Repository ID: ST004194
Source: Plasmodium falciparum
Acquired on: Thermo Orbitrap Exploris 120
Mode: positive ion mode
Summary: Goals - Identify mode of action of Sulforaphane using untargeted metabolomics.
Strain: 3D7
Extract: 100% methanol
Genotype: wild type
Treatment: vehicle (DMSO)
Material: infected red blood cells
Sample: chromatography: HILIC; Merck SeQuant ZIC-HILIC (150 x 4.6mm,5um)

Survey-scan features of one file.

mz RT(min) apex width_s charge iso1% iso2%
75.502 0.25 2.8e6 10 - - -
75.502 0.57 2.7e6 27 - - -
75.502 2.23 2.7e6 96 - - -
766.559 2.32 6.6e7 10 1 45 10
792.575 2.32 5.9e7 10 1 46 20
790.559 2.32 3.6e7 10 1 44 -
764.544 2.32 2.8e7 9 1 44 -
577.519 2.32 2.3e7 10 1 40 8
603.535 2.32 1.6e7 10 1 42 -
814.559 2.32 1.6e7 9 1 48 -
749.533 2.32 7.8e6 10 1 43 12
601.520 2.32 7.6e6 10 1 44 -
775.549 2.32 5.6e6 10 1 46 21
840.575 2.32 4.1e6 11 1 51 -
599.504 2.32 3.6e6 10 1 46 -
747.518 2.32 3.2e6 10 1 45 -
773.533 2.32 3.1e6 9 1 49 -
85.174 2.32 3.0e6 6 - - -
738.528 2.32 2.9e6 10 1 41 -
625.519 2.32 2.9e6 10 1 40 -
778.559 2.32 2.9e6 9 1 54 -
88.065 2.32 2.6e6 8 - - -
788.544 2.34 2.5e7 12 1 45 -
786.528 2.34 9.5e6 12 1 45 -
762.528 2.34 9.3e6 11 1 42 -
575.504 2.34 7.8e6 9 1 39 -
816.575 2.34 6.9e6 10 1 48 19
780.575 2.34 3.1e6 9 1 41 -
605.552 2.34 2.9e6 11 1 46 -
812.544 2.37 1.3e7 14 1 48 -
84.510 2.38 5.5e6 4 - - -
810.528 2.38 5.2e6 12 1 54 -
836.544 2.38 4.5e6 13 1 54 -
838.559 2.38 4.2e6 14 1 54 -
880.591 2.38 2.8e6 12 1 50 -
658.541 2.40 3.8e6 15 1 42 -
632.525 2.40 2.7e6 15 1 55 -
634.541 2.41 5.0e6 16 1 48 -
660.557 2.41 4.6e6 22 1 45 -
680.481 2.43 3.3e6 13 1 44 -
739.511 2.43 3.0e6 37 - - -
806.570 2.46 2.7e7 19 1 51 -
835.604 2.46 5.4e6 39 - - -
714.507 2.46 4.9e6 83 1 47 -
636.557 2.46 4.5e6 26 - - -
832.585 2.46 4.0e6 16 1 66 -
728.523 2.46 3.2e6 18 - - -
782.569 2.48 9.9e7 32 1 49 -
808.585 2.48 7.2e7 34 1 49 -
756.554 2.48 5.0e7 30 1 46 -
780.554 2.48 4.3e7 17 1 48 -
730.539 2.48 1.3e7 32 1 43 -
766.538 2.48 8.7e6 121 - - -
738.507 2.48 6.6e6 28 - - -
86.953 2.48 4.5e6 33 - - -
764.523 2.48 3.3e6 40 - - -
89.843 2.48 3.3e6 31 - - -
785.589 2.49 3.8e7 83 - - -
704.523 2.49 4.5e6 43 1 47 -
741.526 2.49 4.1e6 107 - - -
732.554 2.51 8.0e7 74 - - -
834.601 2.51 8.4e6 50 - - -
770.570 2.51 5.1e6 54 - - -
754.539 2.51 5.0e6 23 1 46 -
758.570 2.52 2.0e8 76 1 46 -
794.569 2.52 4.8e6 142 1 56 -
84.398 2.52 4.2e6 81 - - -
81.396 2.52 3.9e6 60 - - -
661.196 2.52 3.6e6 7 - - -
87.177 2.52 3.5e6 34 - - -
796.586 2.54 3.1e6 54 - - -
641.740 2.54 2.9e6 9 - - -
646.409 2.55 3.2e6 22 - - -
627.798 2.55 2.6e6 5 - - -
733.558 2.57 3.5e7 70 - - -
706.539 2.57 1.5e7 81 - - -
695.550 2.57 3.4e6 15 - - -
670.756 2.57 3.3e6 6 - - -
700.330 2.57 3.1e6 25 - - -
784.585 2.58 7.8e7 84 - - -
84.286 2.58 9.1e6 60 - - -
680.763 2.58 5.0e6 22 - - -
640.905 2.58 4.2e6 7 - - -
666.087 2.58 3.7e6 23 3 70 -
760.630 2.58 3.5e6 6 - - -
680.651 2.58 3.0e6 30 - - -
690.435 2.58 2.9e6 29 3 79 -
705.334 2.58 2.8e6 34 - - -
636.403 2.60 4.4e6 15 - - -
623.395 2.60 2.8e6 19 - - -
663.019 2.61 5.0e6 10 - - -
632.401 2.61 4.2e6 12 - - -
670.979 2.61 3.8e6 17 - - -
646.520 2.61 3.5e6 20 - - -
740.523 2.63 8.7e6 110 - - -
767.542 2.63 4.8e6 113 - - -
671.724 2.63 4.1e6 24 - - -
656.415 2.63 4.0e6 21 - - -
649.611 2.63 3.8e6 17 - - -
681.097 2.63 3.1e6 7 - - -
705.110 2.63 2.9e6 22 - - -
724.901 2.63 2.8e6 8 - - -
651.300 2.63 2.6e6 14 3 68 -
690.546 2.64 4.1e6 10 - - -
666.199 2.64 3.7e6 9 - - -
689.334 2.64 3.7e6 15 - - -
689.234 2.64 2.9e6 16 2 53 -
662.919 2.66 4.5e6 24 - - -
640.805 2.66 4.4e6 14 - - -
675.871 2.66 4.2e6 17 - - -
680.874 2.66 4.0e6 6 - - -
645.208 2.66 3.8e6 21 - - -
695.438 2.66 3.5e6 12 - - -
648.410 2.66 3.4e6 19 - - -
663.119 2.66 3.3e6 14 - - -
632.101 2.66 3.1e6 21 - - -
623.295 2.66 3.0e6 12 - - -
680.329 2.66 3.0e6 17 - - -
623.496 2.66 2.9e6 11 - - -
661.084 2.66 2.9e6 23 - - -
632.300 2.66 2.8e6 15 - - -
693.637 2.66 2.6e6 27 - - -
706.945 2.66 2.6e6 12 - - -
645.308 2.67 6.6e6 5 - - -
658.416 2.67 6.2e6 5 2 45 -
654.013 2.67 4.9e6 14 - - -
649.711 2.67 4.7e6 18 - - -
636.503 2.67 4.1e6 14 - - -
675.760 2.67 3.7e6 17 - - -
675.983 2.67 3.5e6 21 - - -
641.006 2.67 3.5e6 15 - - -
720.009 2.67 3.3e6 6 - - -
710.002 2.67 2.9e6 16 3 86 -
666.310 2.67 2.8e6 12 - - -
685.878 2.67 2.7e6 14 - - -
645.609 2.67 2.7e6 16 - - -
671.825 2.69 5.4e6 8 - - -
684.932 2.69 4.4e6 8 - - -
645.509 2.69 3.9e6 8 - - -
676.026 2.69 3.5e6 13 - - -
689.434 2.69 3.0e6 20 - - -
641.407 2.69 2.7e6 15 - - -
658.316 2.69 2.7e6 11 - - -
672.025 2.70 4.9e6 5 - - -
658.516 2.70 4.9e6 19 - - -
700.441 2.70 4.2e6 13 - - -
653.913 2.70 3.4e6 8 2 80 -
671.091 2.70 3.1e6 15 - - -
636.704 2.70 2.9e6 22 - - -
662.719 2.70 2.8e6 24 - - -
680.830 2.70 2.7e6 25 - - -
649.911 2.72 4.4e6 19 - - -
698.139 2.72 3.8e6 7 - - -
695.327 2.72 3.4e6 19 3 70 -
627.798 2.72 3.0e6 15 - - -
649.510 2.72 2.8e6 22 - - -
627.597 2.72 2.7e6 12 - - -
685.544 2.72 2.7e6 25 - - -
811.604 2.73 1.2e7 108 - - -
667.322 2.73 4.1e6 19 - - -
636.603 2.73 3.3e6 8 - - -
640.705 2.73 3.1e6 8 2 91 -
656.192 2.73 2.8e6 20 - - -
773.589 2.75 6.4e6 100 - - -
645.408 2.75 5.3e6 15 - - -
680.630 2.75 5.0e6 9 - - -
667.522 2.75 4.4e6 5 - - -
662.818 2.75 4.4e6 15 - - -
671.624 2.75 4.3e6 19 2 65 -
670.868 2.75 4.2e6 6 - - -
671.924 2.75 3.9e6 8 - - -
644.225 2.75 3.7e6 5 - - -
685.654 2.75 3.6e6 17 - - -
665.976 2.75 3.6e6 14 - - -
710.226 2.75 3.5e6 9 - - -
632.201 2.75 3.2e6 19 - - -
715.229 2.75 3.0e6 10 - - -
644.408 2.75 2.8e6 15 - - -
652.412 2.75 2.7e6 15 - - -
641.106 2.75 2.6e6 15 - - -
658.616 2.76 5.5e6 19 - - -
667.421 2.76 5.2e6 7 - - -
676.327 2.76 4.4e6 13 - - -
632.000 2.76 4.0e6 19 - - -
654.314 2.76 4.0e6 17 - - -
627.698 2.76 3.7e6 14 - - -
658.716 2.76 3.5e6 15 - - -
627.898 2.76 2.8e6 20 - - -
685.432 2.76 2.6e6 24 3 158 -
680.429 2.78 5.1e6 20 2 51 -
676.127 2.78 4.7e6 20 - - -
685.032 2.78 4.2e6 15 - - -
715.117 2.78 3.8e6 7 - - -
667.221 2.78 3.4e6 19 2 62 -
700.219 2.78 2.9e6 6 3 95 -
652.321 2.78 2.6e6 6 - - -
690.658 2.79 3.3e6 30 - - -
715.005 2.79 2.9e6 23 - - -
658.817 2.79 2.8e6 10 - - -
84.510 2.81 3.2e7 23 - - -
654.114 2.81 5.6e6 13 - - -
724.789 2.81 3.3e6 12 - - -
689.535 2.81 3.1e6 5 - - -
651.412 2.81 3.0e6 22 - - -
663.220 2.81 2.7e6 33 - - -
684.832 2.81 2.7e6 24 - - -
645.108 2.81 2.7e6 24 - - -
676.227 2.82 4.5e6 5 - - -
710.114 2.82 3.1e6 10 - - -
656.304 2.82 2.8e6 8 - - -
693.838 2.82 2.7e6 20 - - -
693.938 2.82 2.6e6 7 - - -
760.629 2.84 4.2e6 7 - - -
654.213 2.85 5.1e6 6 - - -
810.601 2.87 2.4e7 114 - - -
649.811 2.87 4.2e6 30 - - -
746.570 2.88 3.8e7 142 - - -
84.622 2.88 1.6e7 30 - - -
707.542 2.88 6.4e6 80 1 31 -
87.401 2.88 5.7e6 26 - - -
721.558 2.90 3.7e6 106 - - -
680.730 2.91 3.4e6 30 - - -
676.427 2.91 3.4e6 5 - - -
671.091 2.93 3.0e6 5 - - -
720.555 2.95 8.6e6 96 - - -
837.619 2.96 4.9e6 118 - - -
772.585 2.98 1.1e7 112 - - -
730.574 2.98 4.2e6 106 - - -
87.177 2.98 3.2e6 6 - - -
675.543 2.99 3.0e6 49 - - -
701.560 3.04 2.7e6 53 - - -
84.622 3.05 1.7e7 27 - - -
760.539 3.05 5.9e6 115 - - -
87.625 3.05 5.8e6 27 - - -
761.588 3.07 3.7e8 130 - - -
84.510 3.07 3.8e7 29 - - -
747.573 3.07 1.9e7 136 - - -
836.616 3.07 8.7e6 117 - - -
87.401 3.07 6.4e6 31 - - -
81.619 3.07 4.5e6 39 - - -
763.594 3.08 1.7e7 124 - - -
202.078 3.08 7.6e6 123 - - -
703.575 3.10 2.8e7 77 1 42 9
87.625 3.17 6.4e6 7 - - -
680.429 3.19 2.8e6 25 - - -
522.356 3.20 2.8e6 25 1 30 -
207.159 3.22 1.3e7 19 - - -
224.186 3.22 4.5e6 15 - - -
251.185 3.25 5.8e6 16 1 15 -
81.619 3.25 4.4e6 12 - - -
226.180 3.29 7.0e6 8 1 11 -
244.191 3.29 6.8e6 8 1 15 -
87.736 3.31 3.5e6 35 - - -
87.625 3.32 6.9e6 10 - - -
760.621 3.32 2.9e6 8 - - -
760.630 3.34 4.9e6 23 - - -
237.170 3.35 2.6e6 7 - - -
679.512 3.37 7.7e7 8 1 39 8
340.259 3.37 2.7e7 8 2 34 -
75.502 3.37 3.7e6 8 - - -
212.164 3.37 2.9e6 5 - - -
696.538 3.37 2.8e6 8 1 42 -
453.344 3.38 2.2e8 5 1 24 3
470.370 3.38 1.2e7 5 1 25 -
87.625 3.38 6.6e6 4 - - -
599.402 3.40 2.2e7 4 1 32 6
530.282 3.40 1.6e7 5 1 20 -
476.250 3.40 1.3e7 5 1 24 -
636.335 3.40 6.9e6 4 1 28 -
239.149 3.40 5.1e6 4 - - -
361.140 3.40 3.3e6 4 - - -
413.289 3.40 3.1e6 4 2 31 -
500.272 3.40 2.9e6 4 - - -
300.202 3.40 2.8e6 4 - - -
373.233 3.41 1.9e8 5 1 21 2
462.349 3.41 1.1e7 5 2 51 -
697.522 3.43 4.5e6 11 1 50 -
227.175 3.46 4.0e7 15 1 12 -
660.557 3.46 2.6e6 60 - - -
349.265 3.48 6.0e6 11 2 39 -
87.401 3.49 6.4e6 9 - - -
81.619 3.49 4.7e6 12 - - -
743.542 3.49 4.6e6 124 - - -
634.541 3.49 2.6e6 47 1 44 -
84.510 3.51 3.8e7 13 - - -
84.622 3.51 1.7e7 16 - - -
87.625 3.51 8.0e6 7 - - -
369.352 3.51 6.0e6 20 1 30 5
84.286 3.51 5.8e6 14 - - -
84.733 3.51 4.4e6 86 - - -
717.526 3.61 5.5e6 121 - - -
87.625 3.63 8.7e6 7 - - -
84.510 3.69 3.7e7 12 - - -
745.592 3.69 3.1e6 127 - - -
690.507 3.69 2.7e6 111 - - -
760.585 3.70 8.0e8 130 - - -
786.601 3.70 1.4e8 134 1 48 -
812.617 3.70 1.1e7 144 1 49 -
742.539 3.70 9.4e6 136 - - -
87.401 3.70 6.6e6 12 - - -
84.286 3.70 5.0e6 11 - - -
81.619 3.70 4.9e6 8 - - -
87.512 3.70 3.3e6 128 - - -
734.570 3.72 1.0e8 128 1 45 11
762.592 3.72 1.0e8 129 - - -
775.604 3.72 2.1e7 135 - - -
84.622 3.72 1.8e7 17 - - -
716.523 3.72 1.2e7 127 - - -
87.625 3.72 9.9e6 5 - - -
768.554 3.73 9.0e6 151 - - -
764.598 3.73 2.7e6 116 - - -
760.631 3.75 5.2e6 69 1 41 -
87.625 3.84 1.0e7 7 - - -
744.589 3.86 6.0e6 126 - - -
776.607 3.86 5.8e6 136 - - -
87.401 3.87 6.1e6 8 - - -
87.736 3.87 5.2e6 31 - - -
769.558 3.89 4.6e6 109 - - -
212.095 3.98 2.0e7 37 - - -
639.576 3.98 5.0e6 68 - - -
84.622 4.01 1.5e7 18 - - -
719.542 4.01 1.4e7 116 - - -
748.586 4.01 8.0e6 132 - - -
81.619 4.01 4.4e6 47 - - -
752.560 4.01 4.4e6 103 - - -
744.554 4.02 2.2e7 137 - - -
87.625 4.02 1.2e7 16 - - -
87.401 4.02 6.0e6 20 - - -
87.736 4.02 5.6e6 9 - - -
87.736 4.10 5.9e6 5 - - -
636.556 4.10 5.4e6 69 1 45 -
212.095 4.11 1.9e7 66 - - -
638.572 4.11 1.2e7 70 - - -
612.557 4.11 5.3e6 65 1 41 -
774.601 4.16 4.6e7 134 - - -
718.539 4.16 3.1e7 119 - - -
745.558 4.16 1.0e7 131 - - -
749.590 4.16 4.1e6 124 - - -
788.615 4.18 2.7e8 127 1 48 13
87.625 4.19 1.2e7 6 - - -
79.021 4.21 4.2e6 12 - - -
788.597 4.24 4.1e6 17 - - -
791.626 4.28 7.2e6 108 - - -
87.736 4.28 6.0e6 11 - - -
79.021 4.34 6.6e6 8 - - -
87.401 4.34 4.8e6 7 - - -
788.597 4.37 3.1e6 8 - - -
84.622 4.39 1.2e7 5 - - -
640.589 4.40 2.9e6 70 - - -
812.671 4.42 3.9e6 163 - - -
87.736 4.46 5.9e6 14 - - -
87.401 4.46 4.3e6 13 - - -
87.625 4.49 1.2e7 13 - - -
648.629 4.57 3.8e6 77 - - -
788.597 4.63 2.7e6 5 - - -
84.510 4.71 1.9e7 12 - - -
87.401 4.71 3.6e6 9 - - -
802.632 4.71 3.3e6 105 - - -
87.736 4.80 5.2e6 15 - - -
79.021 4.83 1.3e7 13 - - -
84.510 4.92 1.5e7 6 - - -
79.021 4.95 1.2e7 3 - - -
84.510 5.01 1.3e7 14 - - -
87.736 5.01 4.4e6 5 - - -
87.736 5.07 4.0e6 32 - - -
79.021 5.20 1.4e7 5 - - -
84.510 5.23 9.6e6 4 - - -
874.786 5.26 3.8e6 69 - - -
876.801 5.30 4.9e6 73 - - -
900.801 5.30 3.0e6 79 1 59 -
898.786 5.32 3.2e6 71 - - -
84.622 5.47 3.8e6 17 - - -
130.159 5.53 4.1e6 22 - - -
877.805 5.56 2.8e6 79 - - -
79.021 5.62 1.6e7 6 1 2 -
130.159 5.67 4.4e6 5 - - -
790.561 5.67 2.9e6 147 - - -
788.545 5.67 2.7e6 75 - - -
130.159 5.73 5.0e6 4 1 11 -
84.510 5.74 7.1e6 13 - - -
130.159 5.82 5.4e6 12 - - -
81.045 5.96 2.9e6 35 - - -
130.159 5.97 4.3e6 10 - - -
811.669 5.99 7.0e6 166 - - -
81.045 6.06 3.3e6 46 - - -
401.265 6.08 6.9e6 62 - - -
785.653 6.08 4.1e6 138 - - -
90.410 6.08 2.6e6 65 - - -
813.684 6.09 5.7e7 111 1 53 -
703.575 6.09 5.2e7 22 1 43 9
787.669 6.09 1.1e7 50 1 50 -
731.607 6.09 6.7e6 31 1 53 -
675.544 6.09 5.3e6 16 1 40 10
75.502 6.09 3.6e6 4 - - -
689.560 6.09 3.5e6 19 1 40 9
701.560 6.09 3.4e6 20 1 42 -
841.716 6.09 2.8e6 62 1 58 29
75.613 6.12 4.3e6 4 - - -
428.373 6.12 2.7e6 10 1 27 -
400.342 6.15 4.2e6 7 1 21 -
